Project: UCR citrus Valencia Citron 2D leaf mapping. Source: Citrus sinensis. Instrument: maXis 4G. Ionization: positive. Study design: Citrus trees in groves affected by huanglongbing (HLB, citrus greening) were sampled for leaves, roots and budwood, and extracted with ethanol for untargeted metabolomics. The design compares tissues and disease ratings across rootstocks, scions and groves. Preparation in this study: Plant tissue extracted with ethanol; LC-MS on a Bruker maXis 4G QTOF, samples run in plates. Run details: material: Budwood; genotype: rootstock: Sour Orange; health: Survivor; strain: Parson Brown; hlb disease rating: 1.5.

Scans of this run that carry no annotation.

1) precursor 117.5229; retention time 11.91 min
# major, >10%
76.933; 94.946; 104.939

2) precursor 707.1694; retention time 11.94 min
# major, >10%
87.044; 431.085; 707.172
# minor, <10%
190.904; 203.130; 206.915; 299.065; 302.059; 360.033; 456.371; 537.312; 550.756; 578.530; 667.485

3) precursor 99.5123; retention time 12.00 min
# major, >10%
74.939; 76.931; 88.003; 88.024; 92.946; 97.010

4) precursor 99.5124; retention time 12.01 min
# major, >10%
88.005; 90.990; 97.012; 98.003

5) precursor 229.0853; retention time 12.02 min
# major, >10%
131.047; 163.964; 175.039; 186.982; 187.042; 201.061; 229.083
# minor, <10%
145.104; 147.036; 171.047; 173.061; 184.889; 185.059; 214.054

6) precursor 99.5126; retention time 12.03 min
# major, >10%
83.085; 88.001; 96.961; 97.012; 97.112; 98.008
# minor, <10%
74.938

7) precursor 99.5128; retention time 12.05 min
# major, >10%
88.005; 92.948; 94.947; 97.010

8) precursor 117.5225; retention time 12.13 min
# major, >10%
74.935; 76.930

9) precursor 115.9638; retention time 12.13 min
# major, >10%
74.938; 115.964

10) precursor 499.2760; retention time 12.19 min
# major, >10%
85.028; 111.040; 115.963; 139.110; 225.041; 281.081; 284.814; 337.134; 337.167; 338.174; 339.157; 368.158; 496.567; 496.841

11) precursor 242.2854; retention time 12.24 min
# major, >10%
131.045; 183.082; 184.099; 189.052; 197.092; 242.287
# minor, <10%
133.973; 145.980; 175.070; 192.874; 197.997; 201.094; 202.109; 210.881

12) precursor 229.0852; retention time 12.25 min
# major, >10%
175.039; 184.892; 229.083
# minor, <10%
90.978; 119.976; 147.956; 174.983; 176.042; 181.973; 188.041; 201.052; 207.886; 211.172; 213.086

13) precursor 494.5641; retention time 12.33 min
# major, >10%
457.345; 494.568
# minor, <10%
191.905; 245.134; 269.055; 284.798; 320.847; 348.696; 428.734; 430.171; 446.690; 465.000; 475.359; 476.083

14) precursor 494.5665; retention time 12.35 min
# major, >10%
457.344; 494.565
# minor, <10%
121.100; 162.903; 243.172; 251.055; 258.910; 284.813; 302.819; 309.083; 361.202; 379.803; 472.674; 491.852

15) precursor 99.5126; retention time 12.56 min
# major, >10%
74.939; 97.009; 98.002
# minor, <10%
82.063; 83.086

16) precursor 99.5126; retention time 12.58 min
# major, >10%
88.001; 89.003; 97.011

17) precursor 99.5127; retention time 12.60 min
# major, >10%
88.004; 90.507; 97.010; 99.509

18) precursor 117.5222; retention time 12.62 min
# major, >10%
91.940; 95.944; 100.023

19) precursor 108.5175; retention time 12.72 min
# major, >10%
92.041; 99.511; 108.517

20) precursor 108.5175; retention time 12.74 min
# major, >10%
98.942

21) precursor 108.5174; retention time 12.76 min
# major, >10%
83.059; 97.516; 99.513; 99.649; 106.014; 108.519

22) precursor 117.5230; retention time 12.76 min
# major, >10%
75.057; 76.933; 94.942; 97.012

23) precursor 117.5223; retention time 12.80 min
# major, >10%
94.945; 112.953

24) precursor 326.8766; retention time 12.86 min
# major, >10%
90.977; 158.965; 190.896; 228.891; 233.895; 243.886; 251.911; 256.895; 261.895; 263.884; 279.904; 281.902; 284.907; 286.904

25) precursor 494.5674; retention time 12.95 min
# major, >10%
226.957; 494.565
# minor, <10%
158.957; 162.925; 184.889; 185.887; 191.029; 226.899; 284.813; 302.823; 412.021; 426.783; 426.821; 447.776

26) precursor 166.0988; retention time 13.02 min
# major, >10%
109.097; 123.095; 124.087; 125.080; 136.099; 138.106; 148.072; 166.101
# minor, <10%
83.062; 149.067

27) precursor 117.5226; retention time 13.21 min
# major, >10%
116.972; 117.065; 117.110; 117.958; 117.975

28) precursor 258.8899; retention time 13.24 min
# major, >10%
90.977; 125.059; 184.074; 190.962; 200.047; 200.109; 203.056; 205.051; 217.097; 229.048; 230.054; 231.088; 235.898; 240.115

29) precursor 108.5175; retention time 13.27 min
# major, >10%
78.999; 97.010; 107.016

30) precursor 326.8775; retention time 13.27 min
# major, >10%
90.975; 116.967; 118.969; 158.965; 202.991; 238.883; 243.892; 251.909; 252.909; 261.893; 262.895; 263.893; 264.905; 279.899

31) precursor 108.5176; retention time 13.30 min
# major, >10%
99.511; 108.515

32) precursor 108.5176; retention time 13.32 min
# major, >10%
98.014; 106.017

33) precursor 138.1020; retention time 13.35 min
# major, >10%
119.962; 138.100
# minor, <10%
80.944; 116.971; 118.967

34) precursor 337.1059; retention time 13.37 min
# major, >10%
335.213; 337.103
# minor, <10%
109.100; 162.913; 193.082; 195.024; 201.077; 212.081; 240.856; 250.116; 268.999; 335.168; 335.275; 335.302

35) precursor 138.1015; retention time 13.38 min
# major, >10%
137.059; 137.105; 138.067; 138.101
# minor, <10%
137.849

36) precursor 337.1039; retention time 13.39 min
# major, >10%
82.947; 83.087; 190.905; 218.926; 262.837; 337.102
# minor, <10%
107.073; 128.138; 135.005; 207.208; 228.127; 294.104; 296.147; 296.182

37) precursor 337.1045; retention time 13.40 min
# major, >10%
184.894; 335.077; 335.190; 337.103
# minor, <10%
168.061; 170.967; 190.909; 191.061; 196.882; 235.085; 275.128; 301.126; 321.308

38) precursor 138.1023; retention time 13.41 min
# major, >10%
116.970; 138.101
# minor, <10%
80.948; 96.057; 97.007; 123.068

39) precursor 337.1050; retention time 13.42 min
# major, >10%
310.875; 337.105
# minor, <10%
123.040; 126.114; 168.044; 190.844; 190.900; 203.063; 220.076; 268.846; 278.170; 309.145; 319.141; 319.225

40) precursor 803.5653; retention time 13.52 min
# major, >10%
803.565
# minor, <10%
117.093; 123.117; 194.918; 203.057; 226.964; 333.123; 338.284; 339.284; 421.740; 521.312; 522.682; 523.320; 572.038

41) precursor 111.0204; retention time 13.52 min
# major, >10%
88.007; 97.011; 98.012; 100.015; 101.008; 105.994; 106.015; 107.011; 109.014; 111.024
# minor, <10%
89.002

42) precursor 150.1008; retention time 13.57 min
# major, >10%
80.949; 82.947; 133.077; 150.101
# minor, <10%
132.105; 136.097

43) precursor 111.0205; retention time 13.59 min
# major, >10%
88.003; 97.011; 98.008; 100.012; 106.015; 109.015; 111.021
# minor, <10%
92.903; 100.070

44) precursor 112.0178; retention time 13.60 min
# major, >10%
88.005; 95.060; 97.009; 98.008; 102.959; 106.016; 107.012; 109.016; 110.014; 112.016
# minor, <10%
108.018

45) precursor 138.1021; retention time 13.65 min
# major, >10%
138.104
# minor, <10%
80.946; 98.071; 121.054

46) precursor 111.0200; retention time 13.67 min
# major, >10%
88.003; 97.008; 98.007; 100.010; 106.014; 107.013; 109.016; 111.023
# minor, <10%
89.007

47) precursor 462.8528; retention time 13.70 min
# major, >10%
82.944; 90.978; 128.951; 158.965; 162.948; 198.093; 224.004; 226.951; 256.061; 280.732; 283.118; 284.167; 318.981; 342.781

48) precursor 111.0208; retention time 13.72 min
# major, >10%
88.004; 97.010; 98.008; 100.010; 101.014; 106.015; 106.939
# minor, <10%
108.989

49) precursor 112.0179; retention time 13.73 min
# major, >10%
88.005; 89.005; 97.010; 98.008; 100.015; 100.948; 106.016; 107.013; 109.018; 110.003; 110.018; 112.019

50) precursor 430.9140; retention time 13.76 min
# major, >10%
90.977; 107.967; 158.963; 226.950; 294.942; 296.862; 342.827
# minor, <10%
89.057; 185.885; 192.896; 242.934; 252.863; 296.949; 374.176

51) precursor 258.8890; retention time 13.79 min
# major, >10%
80.944; 90.976; 91.979; 173.061; 175.042; 186.131; 195.015; 212.065; 257.133
# minor, <10%
100.108; 108.987; 188.099; 206.053; 244.081

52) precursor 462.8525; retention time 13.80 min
# major, >10%
90.976; 158.963; 166.926; 167.914; 208.911; 226.952; 254.991; 294.938; 302.822
# minor, <10%
80.946; 169.103; 188.084; 219.131; 256.927

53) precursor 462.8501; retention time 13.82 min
# major, >10%
90.977; 127.089; 157.098; 158.963; 184.880; 190.965; 226.952; 227.956; 244.220; 286.239; 326.887; 337.106; 373.037; 426.000

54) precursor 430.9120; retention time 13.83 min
# major, >10%
90.977; 158.963; 226.952; 227.958; 294.934
# minor, <10%
90.936; 108.986; 192.889; 226.848; 252.886; 362.897; 390.999; 429.285; 429.348

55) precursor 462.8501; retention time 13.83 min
# major, >10%
90.975; 158.964; 226.950
# minor, <10%
103.014; 226.921; 243.069; 249.978; 282.824; 284.822; 298.865; 305.955; 392.804; 420.879; 442.310

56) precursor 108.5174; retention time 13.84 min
# major, >10%
98.015

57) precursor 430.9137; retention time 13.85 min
# major, >10%
90.975; 158.957; 226.952; 259.066; 362.923; 371.924; 429.275
# minor, <10%
159.970; 190.902; 191.898; 289.960; 294.937; 296.865; 302.980

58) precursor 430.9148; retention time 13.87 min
# major, >10%
90.976; 158.965; 226.951; 320.864; 428.237
# minor, <10%
215.013; 226.023; 226.082; 233.135; 307.196; 311.308; 317.965; 409.673; 412.805

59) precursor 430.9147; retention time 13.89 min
# major, >10%
90.977; 138.910; 158.965; 184.889; 207.953; 226.951; 260.928; 294.942; 304.970; 362.925; 429.308
# minor, <10%
80.947; 163.045; 406.946

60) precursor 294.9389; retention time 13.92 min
# major, >10%
90.976; 158.943; 158.956; 226.949; 254.283
# minor, <10%
97.104; 109.100; 125.926; 178.986; 183.109; 251.917; 255.294; 276.235; 293.155

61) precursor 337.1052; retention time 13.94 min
# major, >10%
82.947; 113.136; 118.968; 203.098; 252.875; 267.154; 267.223; 296.328; 301.036; 335.257; 337.103
# minor, <10%
135.000; 190.896; 250.024

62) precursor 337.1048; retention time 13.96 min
# major, >10%
80.946; 287.267; 337.103
# minor, <10%
83.021; 190.891; 208.910; 224.003; 252.010; 252.843; 288.874; 335.185

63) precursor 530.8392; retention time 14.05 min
# major, >10%
90.978; 158.966; 216.920; 226.951; 256.015; 362.936; 448.993
# minor, <10%
122.978; 181.158; 206.896; 295.078; 379.800; 440.821; 463.745

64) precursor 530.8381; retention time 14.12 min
# major, >10%
90.976; 158.961; 226.950
# minor, <10%
174.069; 185.887; 190.898; 255.010; 256.269; 294.936; 303.850; 340.975; 392.791; 415.878; 527.422

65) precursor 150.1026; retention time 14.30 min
# major, >10%
80.942; 82.945; 108.083; 109.090; 110.068; 134.097; 150.104
# minor, <10%
110.084; 121.102; 133.056

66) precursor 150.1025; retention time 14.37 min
# major, >10%
80.948; 82.945; 124.966; 150.100
# minor, <10%
124.079

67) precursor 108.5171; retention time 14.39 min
# major, >10%
88.004

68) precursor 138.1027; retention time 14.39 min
# major, >10%
138.101
# minor, <10%
96.043

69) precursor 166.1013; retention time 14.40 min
# major, >10%
96.911; 107.063; 122.073; 124.090; 125.081; 136.085; 137.077; 147.118; 148.086; 150.093; 150.106

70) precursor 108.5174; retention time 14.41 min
# major, >10%
97.009; 108.518

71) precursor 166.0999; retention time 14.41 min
# major, >10%
80.947; 83.060; 108.056; 123.090; 124.086; 125.082; 126.075; 147.053; 147.079; 148.095

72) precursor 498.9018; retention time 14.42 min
# major, >10%
90.977; 158.963; 226.953; 430.915
# minor, <10%
98.921; 188.022; 201.005; 217.084; 226.924; 243.937; 294.950; 362.913; 495.570; 496.576

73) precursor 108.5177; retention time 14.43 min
# major, >10%
108.081; 108.516

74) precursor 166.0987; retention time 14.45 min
# major, >10%
123.084; 148.082; 166.100
# minor, <10%
83.062; 84.040; 122.082; 124.083; 125.076; 125.102; 149.076

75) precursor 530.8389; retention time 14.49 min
# major, >10%
90.975; 158.963; 226.953; 259.057; 294.942; 296.882; 397.801
# minor, <10%
80.951; 198.022; 243.122; 322.816; 328.983; 362.939; 446.823

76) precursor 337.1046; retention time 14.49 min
# major, >10%
337.103
# minor, <10%
134.022; 135.000; 190.903; 198.895; 200.859; 207.877; 208.048; 225.079; 252.868; 296.286; 296.330; 309.989; 335.141

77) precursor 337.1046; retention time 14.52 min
# major, >10%
234.039; 337.107
# minor, <10%
82.947; 184.880; 200.905; 252.106; 255.162; 267.976; 268.829; 268.953; 269.871; 279.907; 307.151; 319.294

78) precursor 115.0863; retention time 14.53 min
# major, >10%
102.945; 115.087

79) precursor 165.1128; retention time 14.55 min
# major, >10%
124.089; 125.081; 165.110
# minor, <10%
109.076; 110.081; 112.086; 122.069; 123.076; 123.096; 126.089; 138.090; 147.096; 148.087; 149.067

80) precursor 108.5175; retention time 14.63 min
# major, >10%
97.009

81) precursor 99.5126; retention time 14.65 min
# major, >10%
88.005; 97.010
# minor, <10%
74.879; 83.083; 83.998; 89.001; 97.130; 98.008

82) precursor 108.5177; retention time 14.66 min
# major, >10%
87.005; 96.010; 97.010; 98.013; 106.014
# minor, <10%
80.943; 88.004; 90.948; 95.012; 99.018; 99.102; 100.009; 100.049; 104.028

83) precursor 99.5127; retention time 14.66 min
# major, >10%
88.004; 97.011
# minor, <10%
78.999; 98.009

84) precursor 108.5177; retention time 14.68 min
# major, >10%
86.006; 87.004; 96.009; 97.010; 98.014; 106.014; 107.013
# minor, <10%
74.937; 90.948; 97.029; 98.960; 99.013; 104.038; 105.012

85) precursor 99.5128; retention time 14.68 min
# major, >10%
87.004; 88.006; 89.003; 96.011; 97.010; 98.005
# minor, <10%
79.000

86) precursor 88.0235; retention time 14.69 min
# major, >10%
78.000; 82.989

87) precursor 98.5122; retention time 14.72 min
# major, >10%
87.004; 88.023; 96.010; 97.009
# minor, <10%
74.939; 79.020; 88.006; 90.946

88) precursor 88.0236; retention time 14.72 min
# major, >10%
78.000; 86.008

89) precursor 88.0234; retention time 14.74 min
# major, >10%
78.000; 86.004

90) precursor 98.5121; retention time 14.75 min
# major, >10%
87.005; 96.010
# minor, <10%
77.999; 86.006; 90.946

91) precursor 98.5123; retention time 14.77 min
# major, >10%
87.005; 96.010
# minor, <10%
77.999; 88.025; 90.947; 95.011
